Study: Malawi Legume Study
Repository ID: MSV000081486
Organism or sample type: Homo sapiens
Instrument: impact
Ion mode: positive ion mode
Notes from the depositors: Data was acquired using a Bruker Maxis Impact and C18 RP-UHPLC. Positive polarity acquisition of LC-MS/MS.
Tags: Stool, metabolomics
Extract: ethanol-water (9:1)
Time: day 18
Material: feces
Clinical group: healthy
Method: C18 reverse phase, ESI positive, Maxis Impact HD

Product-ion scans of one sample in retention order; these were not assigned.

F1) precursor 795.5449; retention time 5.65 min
m/z & intensidad \\
209.0406 & 5 \\
218.1124 & 4 \\
350.8554 & 6 \\
373.9302 & 7 \\
503.0539 & 6 \\
558.9031 & 4 \\
591.3153 & 4 \\
593.3347 & 5 \\
603.0348 & 5 \\
605.3716 & 5 \\
660.3073 & 5 \\
791.6193 & 5 \\
793.4351 & 5 \\
795.5472 & 100 \\

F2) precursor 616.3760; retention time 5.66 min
m/z & intensidad \\
152.0725 & 35 \\
188.0898 & 55 \\
206.1037 & 30 \\
247.9323 & 27 \\
288.9396 & 26 \\
289.9508 & 29 \\
313.2742 & 100 \\
351.9650 & 27 \\
476.0058 & 28 \\
532.3028 & 27 \\
558.0106 & 33 \\
580.3302 & 38 \\
598.3337 & 29 \\
599.3391 & 26 \\

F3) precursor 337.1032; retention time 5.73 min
m/z & intensidad \\
123.0430 & 6 \\
129.0522 & 7 \\
185.0492 & 8 \\
200.0366 & 9 \\
214.9146 & 9 \\
234.9757 & 7 \\
265.1340 & 8 \\
269.0297 & 7 \\
279.2329 & 6 \\
292.9995 & 8 \\
331.0318 & 8 \\
331.2141 & 9 \\
335.1576 & 6 \\
337.1048 & 100 \\

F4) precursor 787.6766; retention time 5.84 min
m/z & intensidad \\
104.1094 & 8 \\
125.0045 & 15 \\
162.9920 & 9 \\
184.0721 & 100 \\
320.0519 & 9 \\
345.0152 & 10 \\
362.8467 & 9 \\
384.7645 & 8 \\
585.4224 & 9 \\
614.1735 & 9 \\
654.0350 & 9 \\
669.1882 & 8 \\
734.6415 & 8 \\
787.6713 & 28 \\

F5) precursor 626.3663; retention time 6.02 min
m/z & intensidad \\
185.9507 & 8 \\
212.9198 & 8 \\
243.9391 & 12 \\
245.9337 & 13 \\
247.9349 & 10 \\
289.9422 & 13 \\
351.9586 & 6 \\
541.0034 & 12 \\
572.3353 & 6 \\
590.3440 & 6 \\
622.0325 & 12 \\
622.0760 & 8 \\
623.0283 & 100 \\
624.0328 & 39 \\

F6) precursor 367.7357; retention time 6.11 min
m/z & intensidad \\
184.0734 & 20 \\
213.1590 & 9 \\
239.1288 & 11 \\
257.1405 & 42 \\
275.1521 & 100 \\
276.1542 & 16 \\
277.1574 & 18 \\
279.8329 & 10 \\
286.1597 & 17 \\
293.1622 & 44 \\
298.1714 & 13 \\
303.1469 & 27 \\
318.1112 & 11 \\
321.1536 & 15 \\

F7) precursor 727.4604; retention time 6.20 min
m/z & intensidad \\
85.0317 & 10 \\
104.1093 & 11 \\
297.0204 & 13 \\
317.9052 & 11 \\
357.6848 & 12 \\
365.0782 & 11 \\
369.2787 & 10 \\
426.3139 & 10 \\
515.3317 & 15 \\
561.1874 & 10 \\
592.4756 & 10 \\
637.1088 & 10 \\
660.2538 & 12 \\
727.4573 & 100 \\

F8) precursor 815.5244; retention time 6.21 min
m/z & intensidad \\
162.0345 & 4 \\
162.9478 & 3 \\
184.0735 & 100 \\
185.0832 & 6 \\
186.0878 & 4 \\
366.8500 & 4 \\
372.6626 & 4 \\
419.1877 & 5 \\
468.1742 & 4 \\
507.2899 & 3 \\
649.0889 & 4 \\
730.3918 & 4 \\
813.6885 & 21 \\
815.5185 & 41 \\

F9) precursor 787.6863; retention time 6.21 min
m/z & intensidad \\
104.1090 & 5 \\
184.0740 & 100 \\
194.1210 & 4 \\
265.2863 & 5 \\
289.9011 & 4 \\
295.9091 & 6 \\
350.8540 & 5 \\
401.0911 & 6 \\
459.2547 & 5 \\
469.2078 & 5 \\
487.1011 & 4 \\
506.4787 & 5 \\
629.4179 & 5 \\
735.7812 & 5 \\

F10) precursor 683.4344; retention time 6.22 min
m/z & intensidad \\
272.8677 & 5 \\
293.2093 & 6 \\
331.1689 & 6 \\
345.2535 & 5 \\
353.8220 & 5 \\
400.1995 & 5 \\
434.3494 & 5 \\
495.2606 & 6 \\
539.7130 & 6 \\
597.2497 & 7 \\
597.3178 & 10 \\
665.7325 & 5 \\
674.8116 & 5 \\
683.4355 & 100 \\

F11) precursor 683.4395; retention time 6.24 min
m/z & intensidad \\
89.0611 & 3 \\
320.2121 & 2 \\
382.1190 & 2 \\
382.8849 & 2 \\
459.2126 & 2 \\
460.2881 & 2 \\
467.1405 & 2 \\
495.9987 & 2 \\
537.0247 & 2 \\
541.5325 & 3 \\
574.2664 & 2 \\
597.3422 & 6 \\
599.3264 & 3 \\
683.4354 & 100 \\

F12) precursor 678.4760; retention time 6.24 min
m/z & intensidad \\
104.1041 & 33 \\
117.0701 & 33 \\
121.0564 & 36 \\
149.0139 & 35 \\
204.0879 & 36 \\
301.0386 & 35 \\
477.2577 & 37 \\
538.5312 & 35 \\
597.3365 & 45 \\
611.5068 & 40 \\
620.1561 & 34 \\
621.7104 & 45 \\
637.0524 & 42 \\
678.4813 & 100 \\

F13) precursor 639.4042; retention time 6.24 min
m/z & intensidad \\
126.0795 & 4 \\
163.0028 & 3 \\
276.1495 & 3 \\
287.0919 & 4 \\
299.9729 & 4 \\
331.1658 & 3 \\
341.3033 & 4 \\
485.1543 & 3 \\
485.7898 & 3 \\
506.8971 & 3 \\
553.2952 & 12 \\
553.3427 & 3 \\
575.0049 & 3 \\
639.4095 & 100 \\

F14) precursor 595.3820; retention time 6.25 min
m/z & intensidad \\
121.0282 & 4 \\
162.1091 & 4 \\
239.1150 & 5 \\
259.1197 & 5 \\
271.1417 & 4 \\
302.1505 & 6 \\
302.9565 & 3 \\
313.1521 & 13 \\
317.1587 & 4 \\
339.2885 & 4 \\
509.2756 & 8 \\
510.2729 & 5 \\
522.2785 & 4 \\
595.3806 & 100 \\

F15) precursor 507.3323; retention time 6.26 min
m/z & intensidad \\
86.0979 & 4 \\
107.9691 & 5 \\
160.0210 & 4 \\
172.0551 & 5 \\
177.1662 & 6 \\
201.1066 & 4 \\
233.0260 & 6 \\
243.1236 & 5 \\
264.9312 & 4 \\
281.0136 & 4 \\
369.3518 & 5 \\
466.2267 & 4 \\
472.6775 & 4 \\
507.3306 & 100 \\

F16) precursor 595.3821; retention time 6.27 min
m/z & intensidad \\
104.1049 & 2 \\
142.0627 & 1 \\
190.0010 & 1 \\
199.0926 & 2 \\
252.0619 & 2 \\
287.1493 & 2 \\
302.1667 & 2 \\
309.9753 & 2 \\
313.1504 & 4 \\
367.8627 & 2 \\
369.3666 & 2 \\
509.2961 & 2 \\
579.3760 & 2 \\
595.3803 & 100 \\

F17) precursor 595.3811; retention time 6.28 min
m/z & intensidad \\
200.1026 & 3 \\
203.0539 & 3 \\
227.1155 & 2 \\
243.1197 & 3 \\
299.1514 & 3 \\
302.1643 & 3 \\
313.1500 & 3 \\
339.2871 & 5 \\
469.2469 & 2 \\
509.2605 & 3 \\
528.7023 & 3 \\
531.3485 & 3 \\
593.4437 & 3 \\
595.3824 & 100 \\

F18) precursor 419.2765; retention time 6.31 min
m/z & intensidad \\
188.0550 & 3 \\
197.1540 & 5 \\
277.2210 & 3 \\
334.9661 & 4 \\
339.2201 & 14 \\
357.2039 & 3 \\
357.2310 & 9 \\
357.2838 & 3 \\
358.2455 & 3 \\
366.0700 & 5 \\
375.2409 & 6 \\
394.4786 & 3 \\
417.1901 & 3 \\
419.2762 & 100 \\

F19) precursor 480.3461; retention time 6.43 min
m/z & intensidad \\
125.0031 & 13 \\
184.0747 & 31 \\
190.9600 & 9 \\
194.8811 & 8 \\
232.1136 & 8 \\
240.1041 & 25 \\
281.8414 & 10 \\
297.2364 & 10 \\
321.2387 & 9 \\
341.3179 & 14 \\
445.4672 & 13 \\
465.1478 & 8 \\
477.0068 & 10 \\
480.3500 & 100 \\

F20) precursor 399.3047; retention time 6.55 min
m/z & intensidad \\
85.0256 & 13 \\
115.9580 & 10 \\
179.9769 & 12 \\
214.1857 & 11 \\
222.9492 & 9 \\
283.2586 & 11 \\
286.9930 & 11 \\
349.1965 & 10 \\
352.1766 & 10 \\
361.7173 & 9 \\
366.9941 & 10 \\
377.9973 & 23 \\
387.0266 & 12 \\
399.3056 & 100 \\

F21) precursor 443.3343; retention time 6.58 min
m/z & intensidad \\
107.0855 & 11 \\
109.0961 & 12 \\
121.0181 & 10 \\
140.0677 & 10 \\
217.1619 & 13 \\
235.2472 & 9 \\
254.2334 & 9 \\
271.2082 & 9 \\
275.2346 & 10 \\
311.1952 & 13 \\
376.9462 & 9 \\
423.3584 & 14 \\
441.3748 & 24 \\
443.3361 & 100 \\

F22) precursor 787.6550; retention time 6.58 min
m/z & intensidad \\
145.0568 & 4 \\
166.0646 & 7 \\
166.0943 & 4 \\
184.0728 & 100 \\
184.1156 & 3 \\
185.0671 & 4 \\
246.9823 & 4 \\
285.2736 & 3 \\
322.3570 & 3 \\
325.7841 & 4 \\
419.3095 & 3 \\
425.1862 & 4 \\
685.9047 & 4 \\
754.5460 & 4 \\

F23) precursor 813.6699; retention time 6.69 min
m/z & intensidad \\
86.0976 & 3 \\
125.0009 & 4 \\
149.1357 & 2 \\
182.9088 & 2 \\
184.0207 & 2 \\
184.0730 & 100 \\
185.0739 & 6 \\
352.7768 & 2 \\
361.0239 & 2 \\
509.6611 & 2 \\
553.5474 & 5 \\
784.7722 & 3 \\
810.6528 & 3 \\
811.6646 & 2 \\

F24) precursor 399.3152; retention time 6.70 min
m/z & intensidad \\
85.0241 & 52 \\
101.0985 & 48 \\
117.9969 & 66 \\
133.9762 & 100 \\
167.0213 & 45 \\
184.0662 & 64 \\
219.1397 & 64 \\
266.7260 & 70 \\
276.9353 & 52 \\
287.8664 & 50 \\
327.9921 & 45 \\
340.8568 & 50 \\
358.9178 & 59 \\
388.1900 & 68 \\

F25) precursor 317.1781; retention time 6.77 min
m/z & intensidad \\
110.9753 & 39 \\
115.0515 & 57 \\
149.0560 & 100 \\
150.0592 & 51 \\
151.1390 & 37 \\
167.0249 & 69 \\
189.0485 & 45 \\
225.1590 & 37 \\
257.1241 & 69 \\
267.2483 & 35 \\
269.1450 & 57 \\
274.3137 & 98 \\
278.1474 & 35 \\
293.8971 & 39 \\

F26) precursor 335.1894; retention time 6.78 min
m/z & intensidad \\
80.9484 & 38 \\
105.0718 & 47 \\
149.0606 & 84 \\
183.0368 & 38 \\
189.0029 & 40 \\
203.0099 & 51 \\
213.9427 & 38 \\
227.0715 & 64 \\
237.0571 & 64 \\
246.9377 & 51 \\
256.1336 & 44 \\
307.1975 & 55 \\
333.1536 & 100 \\
335.1885 & 40 \\

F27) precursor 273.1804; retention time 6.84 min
m/z & intensidad \\
88.0735 & 8 \\
100.1205 & 4 \\
111.0830 & 5 \\
140.0708 & 4 \\
162.1026 & 4 \\
166.1283 & 4 \\
213.2099 & 3 \\
217.0704 & 6 \\
230.1373 & 3 \\
230.2190 & 12 \\
231.2230 & 7 \\
237.1410 & 5 \\
271.3093 & 5 \\
273.1807 & 100 \\

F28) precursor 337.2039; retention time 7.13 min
m/z & intensidad \\
119.0485 & 25 \\
155.0186 & 29 \\
170.9927 & 39 \\
172.9733 & 25 \\
176.9950 & 26 \\
196.9837 & 25 \\
213.0112 & 25 \\
233.0866 & 29 \\
240.2343 & 26 \\
265.2518 & 26 \\
280.1070 & 31 \\
296.1488 & 42 \\
335.1555 & 29 \\
337.1995 & 100 \\

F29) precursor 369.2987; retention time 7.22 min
m/z & intensidad \\
122.1110 & 7 \\
125.1317 & 8 \\
141.1251 & 8 \\
168.0376 & 5 \\
183.0676 & 5 \\
216.9733 & 6 \\
273.2652 & 5 \\
279.0898 & 7 \\
324.3145 & 7 \\
335.0546 & 5 \\
346.1628 & 5 \\
353.2740 & 5 \\
357.2210 & 5 \\
369.2945 & 100 \\

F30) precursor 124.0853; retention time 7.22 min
m/z & intensidad \\
84.0447 & 5 \\
117.9613 & 7 \\
124.0875 & 100 \\

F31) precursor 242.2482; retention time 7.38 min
m/z & intensidad \\
84.0829 & 7 \\
85.0990 & 6 \\
111.1196 & 10 \\
159.0785 & 9 \\
185.2092 & 11 \\
201.1879 & 7 \\
219.0342 & 5 \\
242.2514 & 100 \\

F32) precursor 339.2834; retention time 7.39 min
m/z & intensidad \\
90.9779 & 11 \\
132.9788 & 7 \\
149.1342 & 7 \\
153.1274 & 9 \\
154.9184 & 7 \\
213.1118 & 8 \\
223.0963 & 10 \\
226.9520 & 7 \\
317.1854 & 8 \\
317.8820 & 7 \\
324.0310 & 10 \\
325.1855 & 11 \\
337.1058 & 100 \\
337.2749 & 17 \\

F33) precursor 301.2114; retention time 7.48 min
m/z & intensidad \\
85.1016 & 5 \\
96.0919 & 6 \\
109.1052 & 5 \\
120.9400 & 5 \\
150.1378 & 5 \\
156.0891 & 5 \\
239.2400 & 8 \\
240.2434 & 5 \\
257.2452 & 8 \\
258.2514 & 50 \\
259.2450 & 7 \\
276.2625 & 10 \\
299.1264 & 5 \\
301.2101 & 100 \\

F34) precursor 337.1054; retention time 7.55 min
m/z & intensidad \\
159.0089 & 9 \\
179.0374 & 9 \\
185.0148 & 13 \\
221.0396 & 7 \\
258.1117 & 6 \\
265.1335 & 7 \\
269.1814 & 6 \\
272.1477 & 6 \\
276.8830 & 5 \\
297.1354 & 5 \\
326.9092 & 6 \\
335.1948 & 8 \\
337.1016 & 100 \\

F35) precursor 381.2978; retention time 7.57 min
m/z & intensidad \\
129.9951 & 5 \\
157.0136 & 7 \\
174.9931 & 11 \\
183.0530 & 8 \\
189.0055 & 23 \\
201.0179 & 6 \\
210.2104 & 7 \\
217.0356 & 9 \\
293.2069 & 6 \\
338.3428 & 6 \\
339.1834 & 17 \\
357.1904 & 26 \\
358.1988 & 6 \\
381.2973 & 100 \\

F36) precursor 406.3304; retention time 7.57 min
m/z & intensidad \\
184.0716 & 11 \\
257.1545 & 5 \\
261.1078 & 5 \\
264.2635 & 8 \\
291.1775 & 5 \\
322.2102 & 7 \\
339.2171 & 30 \\
349.1634 & 7 \\
357.1522 & 5 \\
357.2301 & 17 \\
360.3223 & 25 \\
372.3813 & 6 \\
390.0266 & 5 \\
406.3256 & 100 \\

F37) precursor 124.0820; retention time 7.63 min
m/z & intensidad \\
83.0637 & 35 \\
84.0470 & 63 \\
115.9608 & 71 \\
116.9696 & 100 \\

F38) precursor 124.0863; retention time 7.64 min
m/z & intensidad \\
123.0932 & 15 \\
124.0875 & 100 \\

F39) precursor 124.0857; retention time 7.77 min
m/z & intensidad \\
83.0620 & 5 \\
119.9600 & 6 \\
124.0858 & 100 \\

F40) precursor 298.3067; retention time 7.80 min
m/z & intensidad \\
85.0911 & 5 \\
174.1308 & 5 \\
184.8831 & 11 \\
205.0964 & 8 \\
228.8940 & 5 \\
238.2675 & 7 \\
239.2648 & 6 \\
246.1756 & 7 \\
256.2249 & 6 \\
256.2646 & 100 \\
256.9131 & 6 \\
257.2627 & 28 \\
259.8710 & 6 \\
275.2603 & 12 \\

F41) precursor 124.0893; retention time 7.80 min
m/z & intensidad \\
116.9743 & 10 \\
122.0853 & 6 \\
124.0875 & 100 \\

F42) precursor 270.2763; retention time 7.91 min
m/z & intensidad \\
99.1202 & 5 \\
123.0731 & 8 \\
132.9687 & 6 \\
135.0032 & 5 \\
211.0323 & 6 \\
232.7591 & 9 \\
233.0197 & 5 \\
270.2794 & 100 \\

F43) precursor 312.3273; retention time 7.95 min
m/z & intensidad \\
99.0493 & 9 \\
143.9754 & 6 \\
179.0994 & 5 \\
184.8837 & 12 \\
199.0373 & 5 \\
204.8473 & 5 \\
229.2328 & 6 \\
237.1141 & 6 \\
237.9548 & 7 \\
242.8428 & 6 \\
256.2641 & 7 \\
310.3148 & 16 \\
312.3227 & 100 \\

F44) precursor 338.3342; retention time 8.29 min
m/z & intensidad \\
81.0690 & 56 \\
83.0846 & 100 \\
97.1016 & 69 \\
100.1206 & 49 \\
107.0872 & 67 \\
109.1005 & 59 \\
111.0752 & 72 \\
153.1318 & 51 \\
198.1767 & 62 \\
209.1915 & 62 \\
278.2510 & 64 \\
303.3076 & 59 \\
321.3132 & 90 \\
336.3172 & 56 \\

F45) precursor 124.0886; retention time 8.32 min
m/z & intensidad \\
84.9471 & 2 \\
116.9720 & 6 \\
124.0869 & 100 \\

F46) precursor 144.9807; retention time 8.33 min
m/z & intensidad \\
99.0491 & 10 \\
116.9706 & 7 \\
121.9650 & 100 \\
123.9653 & 5 \\
131.9598 & 8 \\
137.9859 & 6 \\
144.9816 & 21 \\

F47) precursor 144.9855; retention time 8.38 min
m/z & intensidad \\
85.0414 & 7 \\
117.9833 & 4 \\
118.9659 & 7 \\
121.9665 & 100 \\
122.9712 & 6 \\
123.9635 & 6 \\
131.9586 & 15 \\

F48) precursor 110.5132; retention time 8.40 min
m/z & intensidad \\
88.0053 & 44 \\
96.0135 & 12 \\
97.0104 & 91 \\
98.0065 & 32 \\
106.0157 & 100 \\

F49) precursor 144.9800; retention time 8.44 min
m/z & intensidad \\
116.9711 & 10 \\
117.9589 & 7 \\
121.8974 & 5 \\
121.9661 & 100 \\
127.9571 & 4 \\
131.9636 & 10 \\
144.9802 & 22 \\

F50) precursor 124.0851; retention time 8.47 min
m/z & intensidad \\
107.0599 & 4 \\
116.9325 & 2 \\
124.0868 & 100 \\

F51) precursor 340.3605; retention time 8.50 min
m/z & intensidad \\
88.0723 & 68 \\
127.1110 & 48 \\
202.0094 & 55 \\
212.2386 & 48 \\
221.8634 & 48 \\
225.9783 & 43 \\
247.0287 & 45 \\
308.8959 & 36 \\
325.2568 & 43 \\
338.1034 & 36 \\
338.2132 & 50 \\
338.3358 & 100 \\

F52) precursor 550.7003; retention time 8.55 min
m/z & intensidad \\
90.9736 & 33 \\
123.1188 & 38 \\
162.9163 & 38 \\
190.8937 & 33 \\
217.0692 & 36 \\
280.9055 & 39 \\
296.3376 & 41 \\
298.3475 & 100 \\
311.1575 & 59 \\
379.9575 & 38 \\
402.9079 & 36 \\
481.2504 & 39 \\
547.4904 & 53 \\
548.3762 & 42 \\

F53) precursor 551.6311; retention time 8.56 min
m/z & intensidad \\
104.9901 & 71 \\
125.0019 & 74 \\
162.9014 & 66 \\
188.9372 & 71 \\
215.1456 & 74 \\
218.9154 & 100 \\
221.0738 & 77 \\
295.0919 & 69 \\
296.3267 & 80 \\
305.9276 & 74 \\
308.8452 & 100 \\
346.7917 & 100 \\
464.6915 & 69 \\
548.2537 & 74 \\

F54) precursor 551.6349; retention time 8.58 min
m/z & intensidad \\
80.9503 & 12 \\
89.0610 & 13 \\
168.0418 & 9 \\
175.1081 & 9 \\
184.8901 & 30 \\
190.9035 & 29 \\
195.0043 & 10 \\
267.1264 & 13 \\
298.3463 & 26 \\
299.3524 & 10 \\
408.2121 & 12 \\
431.0925 & 15 \\
477.8965 & 13 \\
551.6324 & 100 \\

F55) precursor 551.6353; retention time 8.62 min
m/z & intensidad \\
107.9661 & 16 \\
226.9428 & 20 \\
234.0171 & 16 \\
298.3463 & 41 \\
300.3545 & 18 \\
310.6803 & 20 \\
380.7997 & 16 \\
384.7466 & 18 \\
403.9427 & 16 \\
406.8560 & 16 \\
480.9103 & 18 \\
549.3372 & 22 \\
549.3833 & 27 \\
551.6317 & 100 \\

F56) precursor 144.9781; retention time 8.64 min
m/z & intensidad \\
116.9727 & 3 \\
121.9413 & 3 \\
121.9666 & 100 \\
122.9666 & 6 \\
123.9660 & 8 \\
131.9605 & 11 \\
133.9603 & 3 \\

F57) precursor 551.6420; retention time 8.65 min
m/z & intensidad \\
174.0312 & 21 \\
186.8943 & 26 \\
254.9749 & 20 \\
298.2555 & 18 \\
298.3474 & 100 \\
317.2054 & 22 \\
334.9391 & 23 \\
414.8355 & 16 \\
457.0057 & 18 \\
484.1294 & 22 \\
494.5921 & 21 \\
505.5228 & 28 \\
548.3590 & 34 \\
548.5988 & 24 \\

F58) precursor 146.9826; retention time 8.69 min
m/z & intensidad \\
104.0432 & 4 \\
122.9668 & 4 \\
123.9632 & 100 \\
133.9485 & 6 \\
146.9815 & 26 \\

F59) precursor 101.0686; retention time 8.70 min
m/z & intensidad \\
89.0022 & 6 \\
98.0074 & 7 \\
101.0717 & 100 \\

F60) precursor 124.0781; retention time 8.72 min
m/z & intensidad \\
75.9514 & 39 \\
83.0616 & 29 \\
92.9426 & 23 \\
115.9646 & 25 \\
116.9718 & 100 \\

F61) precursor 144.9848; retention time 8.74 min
m/z & intensidad \\
116.9684 & 3 \\
117.0789 & 2 \\
121.9656 & 100 \\
122.9701 & 6 \\
123.9634 & 5 \\
131.9621 & 21 \\
144.9816 & 42 \\

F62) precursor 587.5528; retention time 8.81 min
m/z & intensidad \\
184.8874 & 51 \\
188.0046 & 40 \\
215.1473 & 36 \\
248.8530 & 44 \\
273.1924 & 36 \\
284.8131 & 49 \\
342.7761 & 38 \\
343.1651 & 34 \\
352.8038 & 100 \\
382.7717 & 34 \\
429.7673 & 35 \\
544.9494 & 34 \\
569.0109 & 34 \\
585.3701 & 34 \\

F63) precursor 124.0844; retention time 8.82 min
m/z & intensidad \\
83.0594 & 4 \\
84.0611 & 1 \\
102.9578 & 2 \\
116.9683 & 1 \\
124.0868 & 100 \\

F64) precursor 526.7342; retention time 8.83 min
m/z & intensidad \\
95.0802 & 8 \\
184.8945 & 23 \\
185.8821 & 9 \\
188.9041 & 14 \\
190.9002 & 100 \\
208.9104 & 10 \\
226.9505 & 22 \\
252.8738 & 16 \\
312.0746 & 8 \\
320.1290 & 9 \\
342.7734 & 13 \\
358.1449 & 8 \\
446.7216 & 10 \\
482.9099 & 10 \\

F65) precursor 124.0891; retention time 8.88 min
m/z & intensidad \\
82.0689 & 1 \\
83.0608 & 1 \\
116.9692 & 1 \\
124.0869 & 100 \\

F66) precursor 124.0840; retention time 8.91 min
m/z & intensidad \\
83.0622 & 1 \\
84.0453 & 2 \\
84.0583 & 1 \\
116.9723 & 1 \\
124.0864 & 100 \\

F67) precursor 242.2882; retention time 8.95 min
m/z & intensidad \\
107.9633 & 5 \\
162.0945 & 6 \\
169.9960 & 7 \\
184.8844 & 6 \\
186.0912 & 5 \\
187.1049 & 6 \\
201.1005 & 7 \\
216.1339 & 6 \\
242.2848 & 100 \\

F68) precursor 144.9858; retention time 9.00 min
m/z & intensidad \\
103.9539 & 2 \\
104.9590 & 2 \\
121.9658 & 100 \\
122.9699 & 8 \\
123.9692 & 2 \\
128.9595 & 2 \\
131.9616 & 20 \\
133.9593 & 2 \\
144.9821 & 31 \\

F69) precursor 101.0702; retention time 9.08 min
m/z & intensidad \\
98.0069 & 9 \\
101.0723 & 100 \\

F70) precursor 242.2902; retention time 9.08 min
m/z & intensidad \\
85.1021 & 35 \\
86.1061 & 26 \\
107.9693 & 85 \\
184.8895 & 100 \\
229.8158 & 38 \\

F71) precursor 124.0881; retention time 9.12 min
m/z & intensidad \\
83.0602 & 2 \\
124.0868 & 100 \\

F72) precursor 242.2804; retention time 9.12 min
m/z & intensidad \\
85.1045 & 100 \\
107.9689 & 46 \\
116.9728 & 42 \\
184.9821 & 46 \\
198.1120 & 48 \\

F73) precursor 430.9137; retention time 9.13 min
m/z & intensidad \\
90.9773 & 7 \\
95.0835 & 6 \\
107.9660 & 7 \\
158.9635 & 25 \\
184.8904 & 11 \\
205.1206 & 6 \\
226.9527 & 100 \\
252.8816 & 6 \\
428.3210 & 6 \\
429.1975 & 7 \\
429.2414 & 11 \\
429.2817 & 19 \\
429.3247 & 12 \\
429.3727 & 11 \\

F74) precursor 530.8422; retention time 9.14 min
m/z & intensidad \\
90.9756 & 32 \\
107.9528 & 8 \\
135.0019 & 8 \\
158.9631 & 25 \\
184.8850 & 19 \\
190.9012 & 35 \\
191.0280 & 10 \\
216.9235 & 16 \\
226.9503 & 100 \\
242.8557 & 8 \\
365.2263 & 10 \\
395.0013 & 16 \\
414.7797 & 11 \\
516.6048 & 13 \\

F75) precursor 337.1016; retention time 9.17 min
m/z & intensidad \\
90.9763 & 79 \\
165.1630 & 88 \\
169.0308 & 59 \\
201.0034 & 50 \\
215.0971 & 68 \\
263.2145 & 100 \\
335.1852 & 100 \\

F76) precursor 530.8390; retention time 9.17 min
m/z & intensidad \\
80.9458 & 6 \\
90.9754 & 14 \\
158.9635 & 21 \\
159.1882 & 8 \\
184.8876 & 8 \\
190.9007 & 9 \\
216.9269 & 6 \\
226.0444 & 6 \\
226.9104 & 6 \\
226.9496 & 100 \\
227.1190 & 6 \\
294.9317 & 6 \\
388.8351 & 7 \\
450.9829 & 6 \\

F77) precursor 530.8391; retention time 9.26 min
m/z & intensidad \\
90.9769 & 26 \\
158.9301 & 6 \\
158.9649 & 10 \\
190.9032 & 12 \\
208.9088 & 11 \\
209.9122 & 6 \\
226.9516 & 100 \\
258.9092 & 6 \\
287.9788 & 5 \\
294.9381 & 7 \\
389.0081 & 5 \\
449.1874 & 6 \\
465.2535 & 6 \\
528.9750 & 7 \\

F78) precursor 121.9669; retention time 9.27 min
m/z & intensidad \\
83.0583 & 13 \\
107.0625 & 12 \\
121.9645 & 100 \\

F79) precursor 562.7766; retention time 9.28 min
m/z & intensidad \\
80.9461 & 14 \\
90.9760 & 36 \\
158.9635 & 99 \\
184.8884 & 17 \\
190.9020 & 12 \\
226.9508 & 100 \\
310.3087 & 43 \\
346.7967 & 13 \\
352.8019 & 18 \\
362.9208 & 13 \\
559.3742 & 14 \\
559.5250 & 28 \\
560.3755 & 26 \\
560.5182 & 29 \\

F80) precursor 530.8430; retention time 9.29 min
m/z & intensidad \\
90.9790 & 16 \\
119.9492 & 4 \\
158.9643 & 29 \\
190.9016 & 9 \\
191.9036 & 10 \\
192.8986 & 4 \\
209.9169 & 5 \\
226.9488 & 100 \\
227.9448 & 4 \\
243.0540 & 4 \\
280.1841 & 4 \\
326.9186 & 8 \\
463.8594 & 4 \\
499.2879 & 4 \\

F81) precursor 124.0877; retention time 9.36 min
m/z & intensidad \\
83.0620 & 3 \\
124.0868 & 100 \\

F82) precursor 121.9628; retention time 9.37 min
m/z & intensidad \\
121.0625 & 5 \\
121.0998 & 5 \\
121.9654 & 100 \\
122.0769 & 4 \\

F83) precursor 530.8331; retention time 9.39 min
m/z & intensidad \\
90.9768 & 25 \\
138.1085 & 5 \\
158.9637 & 23 \\
184.8875 & 5 \\
190.9037 & 11 \\
208.9079 & 6 \\
226.9513 & 100 \\
227.9531 & 9 \\
244.8063 & 5 \\
294.9359 & 6 \\
303.1239 & 4 \\
362.9226 & 6 \\
365.0765 & 4 \\
397.1883 & 5 \\

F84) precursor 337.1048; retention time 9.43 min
m/z & intensidad \\
123.0748 & 6 \\
244.2946 & 7 \\
252.1044 & 5 \\
268.9232 & 3 \\
274.9378 & 3 \\
277.1750 & 4 \\
284.2344 & 7 \\
306.1571 & 3 \\
308.0806 & 4 \\
315.6882 & 4 \\
337.1079 & 100 \\

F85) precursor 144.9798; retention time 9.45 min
m/z & intensidad \\
114.0157 & 1 \\
117.9787 & 2 \\
121.8986 & 1 \\
121.9662 & 100 \\
122.9728 & 2 \\
123.9667 & 5 \\
124.0024 & 1 \\
131.9625 & 19 \\
144.9824 & 30 \\

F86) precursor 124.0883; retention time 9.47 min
m/z & intensidad \\
83.0611 & 3 \\
96.0745 & 1 \\
116.9723 & 1 \\
120.9751 & 1 \\
124.0868 & 100 \\

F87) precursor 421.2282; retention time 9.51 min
m/z & intensidad \\
140.0714 & 60 \\
146.9841 & 79 \\
162.9777 & 42 \\
188.9128 & 58 \\
216.9199 & 69 \\
218.9226 & 77 \\
220.9573 & 65 \\
221.0601 & 44 \\
226.9541 & 100 \\
294.9351 & 46 \\
351.1140 & 48 \\
352.8067 & 96 \\
354.9656 & 54 \\
419.3076 & 62 \\

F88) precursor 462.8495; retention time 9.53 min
m/z & intensidad \\
90.9777 & 39 \\
158.9632 & 73 \\
160.9659 & 4 \\
184.8968 & 7 \\
190.9006 & 11 \\
226.9527 & 100 \\
228.9430 & 5 \\
252.8838 & 7 \\
256.8121 & 8 \\
286.9963 & 4 \\
326.8790 & 7 \\
346.7922 & 4 \\
347.7561 & 4 \\
460.2968 & 4 \\

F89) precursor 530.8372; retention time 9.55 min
m/z & intensidad \\
80.9487 & 5 \\
90.9770 & 15 \\
158.9631 & 38 \\
226.8260 & 5 \\
226.9501 & 100 \\
227.9537 & 4 \\
246.8035 & 4 \\
270.9836 & 3 \\
336.9368 & 3 \\
379.0340 & 3 \\
397.8710 & 3 \\
464.9887 & 4 \\
482.7608 & 4 \\
495.8211 & 3 \\

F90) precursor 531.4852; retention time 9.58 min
m/z & intensidad \\
90.9767 & 17 \\
158.9665 & 15 \\
159.9681 & 2 \\
203.0364 & 2 \\
226.9507 & 100 \\
227.9542 & 4 \\
256.9584 & 2 \\
294.9338 & 3 \\
294.9617 & 2 \\
299.9810 & 3 \\
362.9275 & 3 \\
487.8327 & 3 \\
529.3734 & 2 \\
531.4859 & 66 \\

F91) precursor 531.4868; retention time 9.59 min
m/z & intensidad \\
90.9760 & 15 \\
158.9631 & 14 \\
211.0904 & 2 \\
226.9003 & 4 \\
226.9504 & 100 \\
227.9571 & 3 \\
294.9376 & 2 \\
295.9088 & 2 \\
326.8762 & 2 \\
362.9271 & 4 \\
412.3241 & 2 \\
501.2609 & 2 \\
528.9602 & 2 \\
531.4858 & 76 \\
